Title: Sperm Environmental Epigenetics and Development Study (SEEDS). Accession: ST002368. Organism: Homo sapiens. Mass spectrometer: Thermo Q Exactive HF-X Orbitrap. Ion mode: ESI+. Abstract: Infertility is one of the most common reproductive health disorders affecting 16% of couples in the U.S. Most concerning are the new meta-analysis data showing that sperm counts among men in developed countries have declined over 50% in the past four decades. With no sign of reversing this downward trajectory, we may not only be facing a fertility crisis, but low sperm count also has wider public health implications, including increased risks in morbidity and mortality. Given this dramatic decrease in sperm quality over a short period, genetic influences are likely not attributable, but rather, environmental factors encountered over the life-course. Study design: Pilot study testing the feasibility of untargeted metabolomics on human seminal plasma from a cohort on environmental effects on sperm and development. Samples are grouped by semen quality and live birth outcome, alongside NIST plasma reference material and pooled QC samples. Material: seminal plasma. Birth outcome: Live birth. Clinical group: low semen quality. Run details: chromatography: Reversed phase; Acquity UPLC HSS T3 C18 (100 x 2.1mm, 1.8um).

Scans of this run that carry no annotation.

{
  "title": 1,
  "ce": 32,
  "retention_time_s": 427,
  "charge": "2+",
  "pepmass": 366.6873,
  "mz_values": [70.0652,84.0445,86.0965,112.0870,115.0867,130.0654,146.0601,159.0918,188.0706,205.0972,334.6791,397.1831,482.2722,510.2675],
  "intensity_values": [20,27,31,21,15,33,19,64,100,29,30,48,21,25]
}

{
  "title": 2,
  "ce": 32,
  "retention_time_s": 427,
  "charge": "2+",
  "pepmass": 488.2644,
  "mz_values": [70.0652,120.0648,120.0813,249.1240,267.1339,299.1397,341.6849,355.6829,386.1763,479.7411,488.2636,500.2219,682.3657,710.3587],
  "intensity_values": [72,18,100,14,29,13,48,9,17,16,65,57,18,41]
}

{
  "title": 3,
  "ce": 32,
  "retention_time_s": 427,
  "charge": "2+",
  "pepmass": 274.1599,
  "mz_values": [110.0716,121.0289,167.0352,197.0440,200.1240,228.1240,228.1654,242.1525,242.6530,251.1573,251.6586,259.9057,265.1572,274.1618],
  "intensity_values": [21,13,11,6,9,22,6,66,18,100,26,8,7,43]
}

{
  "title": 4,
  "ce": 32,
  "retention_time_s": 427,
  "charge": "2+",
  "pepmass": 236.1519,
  "mz_values": [70.0652,81.0696,87.0789,114.1024,151.0868,165.1034,172.6147,175.1175,214.1582,222.9741,223.0637,227.1465,236.1530,242.1897],
  "intensity_values": [12,25,14,23,11,17,13,10,10,21,72,52,100,15]
}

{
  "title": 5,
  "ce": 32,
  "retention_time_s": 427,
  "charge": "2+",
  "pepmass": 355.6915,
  "mz_values": [70.0652,86.0965,110.0719,123.0443,165.0551,281.1761,304.1765,304.6808,327.1820,327.6841,334.2385,346.6858,355.6875,500.2250],
  "intensity_values": [98,26,28,26,19,29,85,24,100,27,29,25,75,41]
}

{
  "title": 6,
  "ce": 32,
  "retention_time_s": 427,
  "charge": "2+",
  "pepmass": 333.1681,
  "mz_values": [84.0800,112.1129,119.0485,123.0448,147.0435,152.0570,165.0544,292.1550,292.6537,301.1592,314.2132,315.1608,315.6598,324.1614],
  "intensity_values": [22,24,23,25,22,100,21,61,20,21,23,42,23,49]
}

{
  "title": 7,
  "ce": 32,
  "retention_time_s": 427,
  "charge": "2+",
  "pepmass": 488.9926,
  "mz_values": [70.0653,120.0650,120.0815,249.1252,267.1335,299.1405,341.6847,342.1851,386.1764,479.7410,500.2231,682.3678,710.3634,711.3588],
  "intensity_values": [71,17,100,12,22,10,35,12,16,8,48,14,31,10]
}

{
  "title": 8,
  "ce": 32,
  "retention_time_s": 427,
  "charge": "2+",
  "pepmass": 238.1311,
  "mz_values": [73.0465,110.0719,151.0693,156.0776,166.0734,172.0741,206.1236,208.0698,220.1207,223.9764,224.0639,229.1259,229.6267,238.1299],
  "intensity_values": [16,38,55,32,25,69,34,24,22,20,98,100,24,60]
}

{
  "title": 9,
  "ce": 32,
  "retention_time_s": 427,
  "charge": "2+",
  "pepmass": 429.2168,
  "mz_values": [70.0652,84.0447,84.0807,86.0966,110.0716,120.0809,183.1497,203.1052,341.6849,406.6974,415.2141,500.2164,647.2903,834.4004],
  "intensity_values": [100,10,9,10,9,68,11,8,15,11,16,34,8,10]
}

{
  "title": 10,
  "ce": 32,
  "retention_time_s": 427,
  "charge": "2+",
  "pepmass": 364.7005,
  "mz_values": [84.0444,84.0805,86.0961,101.0708,110.0713,112.1121,129.1014,132.1021,197.1283,236.1603,254.1489,321.2501,336.9286,472.2848],
  "intensity_values": [100,50,58,32,18,23,21,31,46,20,29,44,42,19]
}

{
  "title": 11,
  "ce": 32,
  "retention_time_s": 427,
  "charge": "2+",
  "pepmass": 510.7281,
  "mz_values": [84.0447,84.0810,105.0660,110.0716,112.0872,115.0868,369.1888,397.1833,398.1847,466.3557,482.2726,483.2740,657.3226,657.8230],
  "intensity_values": [11,9,13,16,29,23,20,100,13,7,77,13,13,9]
}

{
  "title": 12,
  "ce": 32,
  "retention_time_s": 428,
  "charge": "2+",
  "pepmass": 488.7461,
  "mz_values": [70.0652,120.0650,120.0813,249.1225,267.1339,299.1410,341.6858,386.1767,479.7349,500.2216,501.2236,682.3597,710.3613,711.3456],
  "intensity_values": [71,14,100,7,22,10,32,14,10,48,8,14,38,8]
}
